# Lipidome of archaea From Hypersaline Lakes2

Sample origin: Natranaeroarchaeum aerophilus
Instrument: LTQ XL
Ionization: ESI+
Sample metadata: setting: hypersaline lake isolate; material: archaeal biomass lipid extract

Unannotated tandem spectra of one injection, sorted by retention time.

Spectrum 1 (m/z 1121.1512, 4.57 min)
strong (>30%): 232.9420 291.1235 348.8831 406.9470 464.8785 523.2019 581.0416 638.8553 696.9883 755.1719 813.0109 871.0005 946.9999 1063.1765

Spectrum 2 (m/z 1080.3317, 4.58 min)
strong (>30%): 1063.0415 1064.0255
medium (5-30%): 233.0199 291.0638 348.9621 406.9291 417.1796 464.9030 522.8616 580.9031 638.9124 696.9415 1062.4200
weak (<5%): 754.9378

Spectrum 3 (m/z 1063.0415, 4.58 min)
strong (>30%): 233.0730 290.9944 348.9015 407.0042 464.9584 522.9406 580.9858 639.1393 696.9522 754.8143 1005.0256
medium (5-30%): 715.1341 813.0502 870.5833

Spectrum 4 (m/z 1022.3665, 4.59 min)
strong (>30%): 1005.0676 1006.1084
medium (5-30%): 232.9844 291.0187 348.9512 406.9312 464.8838 522.9524 580.8899 638.8360 696.9722
weak (<5%): 754.9212

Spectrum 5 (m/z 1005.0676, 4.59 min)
strong (>30%): 232.9000 291.1091 348.9674 406.8157 464.8535 522.9984 580.8532 639.0087 657.2286 696.9578 755.0130 812.7595
medium (5-30%): 288.9803 946.9968

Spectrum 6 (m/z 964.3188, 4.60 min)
strong (>30%): 947.0834 948.0793
medium (5-30%): 232.9532 290.9772 348.9231 406.9600 464.9661 522.8823 580.9973 638.8373

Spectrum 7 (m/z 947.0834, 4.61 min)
strong (>30%): 233.1648 290.8864 348.8492 406.8350 464.9835 523.0667 580.9802 599.1288 638.9122 697.0703 755.0391
medium (5-30%): 408.0062 657.0455 889.1769

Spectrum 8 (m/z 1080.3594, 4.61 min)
strong (>30%): 1063.0640 1064.0020
medium (5-30%): 233.0759 290.9535 348.9404 406.9070 417.2150 464.8381 522.8864 580.8704 638.8904 696.9600 754.8917 1062.4354

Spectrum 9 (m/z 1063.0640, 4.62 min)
strong (>30%): 232.9774 290.9286 349.1591 407.0279 465.0042 522.7844 581.2000 638.7945 696.9204 715.1217 754.9224 812.9186 870.9417
medium (5-30%): 1005.1639

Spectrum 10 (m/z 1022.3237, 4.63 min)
strong (>30%): 1005.1055 1006.1375
medium (5-30%): 232.9762 290.9373 348.9433 406.9711 465.0146 522.8977 580.8689 638.8967 696.9116
weak (<5%): 754.8936

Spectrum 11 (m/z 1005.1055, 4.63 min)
strong (>30%): 232.9525 290.9695 349.0627 406.9637 464.9167 522.9383 580.9969 639.0579 696.9908 754.9781 946.9791
medium (5-30%): 657.0249 715.0959 987.1837

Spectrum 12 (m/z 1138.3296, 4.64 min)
strong (>30%): 1121.0591 1122.0314
medium (5-30%): 233.1101 290.9537 348.8233 406.8555 464.9656 522.9571 580.8847 639.0693 696.9834 755.0079 870.8371 1120.4551

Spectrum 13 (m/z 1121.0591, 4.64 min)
strong (>30%): 233.1153 291.0037 349.0262 406.8594 464.9538 522.9910 580.8066 638.9075 697.0074 754.9575 812.9729 870.9307 1063.1180
medium (5-30%): 929.1785

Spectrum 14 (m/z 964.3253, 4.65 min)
strong (>30%): 947.0709 948.0801
medium (5-30%): 232.9663 291.0061 348.9470 407.0586 464.9000 522.9617 580.8624 638.8660
weak (<5%): 696.8296 961.5305

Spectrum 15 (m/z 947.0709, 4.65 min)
strong (>30%): 232.9827 291.0319 348.9913 406.9359 464.9873 522.8336 580.9890 598.9514 638.9359 697.0219
medium (5-30%): 408.0472 541.1272 657.0576 889.2996

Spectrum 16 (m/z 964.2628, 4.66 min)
strong (>30%): 947.0716 948.0472
medium (5-30%): 232.9601 290.9664 348.9260 406.9998 464.9761 523.0922 581.0174 638.8786
weak (<5%): 696.9589 889.0979

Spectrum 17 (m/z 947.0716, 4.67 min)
strong (>30%): 232.9454 291.1518 349.0054 406.9547 464.8773 522.8862 581.0346 638.8541 696.9030
medium (5-30%): 230.8969 425.1383 599.0108 755.1134 889.0108

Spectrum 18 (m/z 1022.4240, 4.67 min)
strong (>30%): 1004.9803 1006.1078
medium (5-30%): 232.9822 291.0713 348.8928 384.0546 406.9730 464.8660 522.8903 580.8561 638.9833 696.9256
weak (<5%): 754.9034

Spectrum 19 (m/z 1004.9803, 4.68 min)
strong (>30%): 233.0826 291.0040 348.9184 406.9301 464.7222 522.8893 580.8722 638.9665 696.9958 755.0300 947.2018
medium (5-30%): 425.1661 465.5106 657.1670

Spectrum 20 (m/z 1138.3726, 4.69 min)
strong (>30%): 1121.1953 1122.0336
medium (5-30%): 232.9723 290.9129 349.0311 406.9550 464.8747 522.8589 580.9499 639.1151 696.9986 755.0543 812.8867 1120.4889

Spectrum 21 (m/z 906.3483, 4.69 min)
strong (>30%): 889.0222 890.0139
medium (5-30%): 232.9922 290.8805 349.0308 406.8449 464.9811 522.8801 580.9778 638.9526

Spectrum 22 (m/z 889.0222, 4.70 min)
strong (>30%): 233.0182 291.0178 348.8747 406.9182 464.8577 522.9916 580.9639 639.0239
medium (5-30%): 366.9855 425.1630 483.0977 598.9017 696.9749 831.0729

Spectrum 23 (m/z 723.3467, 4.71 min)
strong (>30%): 687.1373 705.2226 706.1882
medium (5-30%): 225.0984 493.2126 511.1117 545.3057 563.1854 581.1708 664.2850 665.2137 704.5604 714.6301 721.3764

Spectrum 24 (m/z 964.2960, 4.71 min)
strong (>30%): 947.0454 948.0723
medium (5-30%): 233.0178 290.9292 348.9666 406.9151 465.0204 522.8670 580.9057 638.8690
weak (<5%): 696.8762

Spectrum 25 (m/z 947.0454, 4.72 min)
strong (>30%): 232.9767 290.9551 349.0248 406.9261 464.8198 522.9337 580.8871 638.9586
medium (5-30%): 408.0347 483.0590 540.9709 657.1242 696.9613 890.1175

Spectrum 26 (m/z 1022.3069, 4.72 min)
strong (>30%): 1005.0713 1006.1131
medium (5-30%): 233.0051 291.0096 338.2029 349.0428 383.9777 406.9329 464.9005 522.8743 580.8449 638.8637 1019.6462
weak (<5%): 696.9466

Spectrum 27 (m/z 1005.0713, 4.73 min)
strong (>30%): 232.9446 291.1423 348.8824 406.8287 464.9948 522.8603 581.0787 638.9227 656.9848 697.1098 754.9497 812.9376 947.1372
medium (5-30%): 346.9970

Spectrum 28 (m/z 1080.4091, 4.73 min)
strong (>30%): 1062.9938 1064.1494
medium (5-30%): 233.0923 290.9068 349.0205 406.8489 417.1843 464.9377 522.9086 580.8922 638.8298 697.1326 755.0212
weak (<5%): 812.9059

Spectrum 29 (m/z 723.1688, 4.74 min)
strong (>30%): 687.1810 705.1666
medium (5-30%): 225.0901 493.1627 511.1994 545.2629 563.2056 647.3275 664.2631 665.1611 669.2457 704.5132 706.1797 721.2474

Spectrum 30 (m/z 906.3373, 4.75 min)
strong (>30%): 888.9836 890.1169
medium (5-30%): 233.0119 290.8989 348.9255 406.8571 464.9344 523.1025 581.0560
weak (<5%): 483.1733 639.0240

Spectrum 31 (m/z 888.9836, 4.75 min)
strong (>30%): 233.0460 291.0106 348.8390 406.9613 464.9355 523.0361 580.8825 599.1898 639.0703 696.9357
medium (5-30%): 424.9995 540.8951 754.8914 831.0249

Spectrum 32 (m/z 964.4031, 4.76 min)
strong (>30%): 947.0681 948.1551
medium (5-30%): 233.1334 290.8832 348.9681 406.8712 464.9221 522.9587 580.9184 638.8870
weak (<5%): 888.9551

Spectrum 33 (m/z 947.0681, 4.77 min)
strong (>30%): 233.0199 290.8866 349.0987 407.1462 464.9549 522.8686 580.8403 638.8691 696.7989 889.1315
medium (5-30%): 483.0803 540.9709 599.0914 755.0054

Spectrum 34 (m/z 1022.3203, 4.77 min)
strong (>30%): 1005.0837 1006.0776
medium (5-30%): 233.0246 290.9661 338.1768 348.9180 383.9791 406.9020 464.9922 522.9609 580.9445 638.9396 696.9871 1019.4495

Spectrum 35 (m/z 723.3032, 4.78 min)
strong (>30%): 687.1139 705.1000
medium (5-30%): 207.0841 225.1214 493.2597 511.1247 545.2145 563.1319 665.1896 669.2187 688.2714 706.2487 714.6926 721.2923

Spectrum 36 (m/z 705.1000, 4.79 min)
strong (>30%): 687.2326
medium (5-30%): 357.1299 403.1773 467.0517 511.1716 521.2788 545.2396 549.1227 563.1973 567.4101 647.3710 669.1707 686.2319 688.2562

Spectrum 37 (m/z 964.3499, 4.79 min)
strong (>30%): 947.0019 948.0532
medium (5-30%): 232.9953 290.8858 348.9711 406.7737 464.8629 522.8643 580.8542 638.9272
weak (<5%): 697.0233

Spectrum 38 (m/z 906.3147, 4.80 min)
strong (>30%): 889.0364 890.0850
medium (5-30%): 233.0327 290.9156 348.9176 406.8995 464.9750 522.8888 580.9744

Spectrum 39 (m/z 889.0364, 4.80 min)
strong (>30%): 233.0040 290.9676 348.9092 406.9860 425.1067 464.9494 522.8779 581.0057 599.0435 638.7161 830.9593
medium (5-30%): 657.0750 696.9898 715.0683

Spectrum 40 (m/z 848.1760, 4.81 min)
strong (>30%): 831.1159 832.1436
medium (5-30%): 174.9789 233.1290 290.9701 348.9323 406.3947 407.0504 464.9720 522.8532 580.8893 830.4935 845.5161
weak (<5%): 482.9974

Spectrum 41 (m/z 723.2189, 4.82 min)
strong (>30%): 687.2708 705.2332
medium (5-30%): 207.1191 225.0792 493.2484 499.3623 511.2198 545.2598 563.2308 581.1739 665.2390 669.4031 706.2612 721.2044

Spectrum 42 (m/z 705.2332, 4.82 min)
strong (>30%): 687.2690
medium (5-30%): 493.1897 539.3511 545.3312 563.1396 669.2896 688.1824
weak (<5%): 465.2289 567.3818 636.3275

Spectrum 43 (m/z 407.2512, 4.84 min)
strong (>30%): 360.1760
medium (5-30%): 361.1275

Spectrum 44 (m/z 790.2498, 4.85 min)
strong (>30%): 406.1722 773.0654
medium (5-30%): 233.0074 407.2177 774.1352
weak (<5%): 290.9964 348.9056 788.4800

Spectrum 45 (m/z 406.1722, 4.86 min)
strong (>30%): 360.1449
medium (5-30%): 361.2981

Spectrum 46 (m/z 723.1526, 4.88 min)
strong (>30%): 687.2878 705.2275
medium (5-30%): 511.2804 545.2070 563.1094 581.0927 647.2264 664.2024 669.3787 703.3069 704.4105 706.2687 713.7728 721.2836

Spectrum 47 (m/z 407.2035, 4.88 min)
strong (>30%): 360.1305
medium (5-30%): 361.1590
weak (<5%): 405.3481 407.2037

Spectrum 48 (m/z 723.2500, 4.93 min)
strong (>30%): 687.2090 705.2217 706.2132
medium (5-30%): 338.2141 383.9178 385.1046 563.1024 664.1310 665.2426 669.1868 703.3261 704.4359 714.5847 721.3342

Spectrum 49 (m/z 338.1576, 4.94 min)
strong (>30%): 303.1289 321.1292
medium (5-30%): 212.1474 226.1541 240.1610 254.1556 268.2081 282.1083 304.2078 322.0963
weak (<5%): 149.0279 163.0470 184.1692 198.0580

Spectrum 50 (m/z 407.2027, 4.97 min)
strong (>30%): 360.1677
medium (5-30%): 361.1371
weak (<5%): 362.2354 407.1973

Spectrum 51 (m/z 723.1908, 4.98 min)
strong (>30%): 384.0264 687.2753 705.3217 706.3499 721.3272
medium (5-30%): 338.1866 385.0764 562.9792 664.2216 665.1305 703.2535 704.5008 712.1618 713.5701

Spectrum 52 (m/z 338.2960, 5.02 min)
strong (>30%): 303.0771 321.1175
medium (5-30%): 212.1969 226.1656 240.1995 254.2242 268.1367 282.1276 304.2265 322.2254
weak (<5%): 170.0942

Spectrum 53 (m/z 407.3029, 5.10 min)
strong (>30%): 360.2139
medium (5-30%): 361.1957

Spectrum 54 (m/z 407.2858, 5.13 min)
strong (>30%): 360.1230
medium (5-30%): 361.1600
weak (<5%): 362.3112

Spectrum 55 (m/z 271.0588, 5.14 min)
strong (>30%): 89.0078 165.0033 177.0207 209.0891
medium (5-30%): 120.9590 133.1036 166.0173 183.1263 227.0352

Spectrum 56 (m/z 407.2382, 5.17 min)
strong (>30%): 360.2079
medium (5-30%): 361.1583 362.2419

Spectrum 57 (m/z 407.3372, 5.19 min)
strong (>30%): 360.1751
medium (5-30%): 250.1129 361.1403 362.2290
weak (<5%): 221.0875 248.9694 266.1337

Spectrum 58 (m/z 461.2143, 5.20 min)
strong (>30%): 441.1343 442.0388 443.0753 459.1457
medium (5-30%): 282.7986 284.1459 305.1546 403.1472 413.2427 423.2502 425.0850 427.1859 444.2439 445.1809

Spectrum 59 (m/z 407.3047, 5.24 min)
strong (>30%): 360.1678
medium (5-30%): 221.1109 249.0904 249.9980 266.1198 361.1302 362.1443

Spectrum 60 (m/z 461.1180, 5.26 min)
strong (>30%): 441.1639 442.1239 459.2390
medium (5-30%): 133.1760 239.0896 305.0553 321.0214 423.1982 443.1206 444.1855 445.1597
weak (<5%): 262.9469 425.2909 427.1021
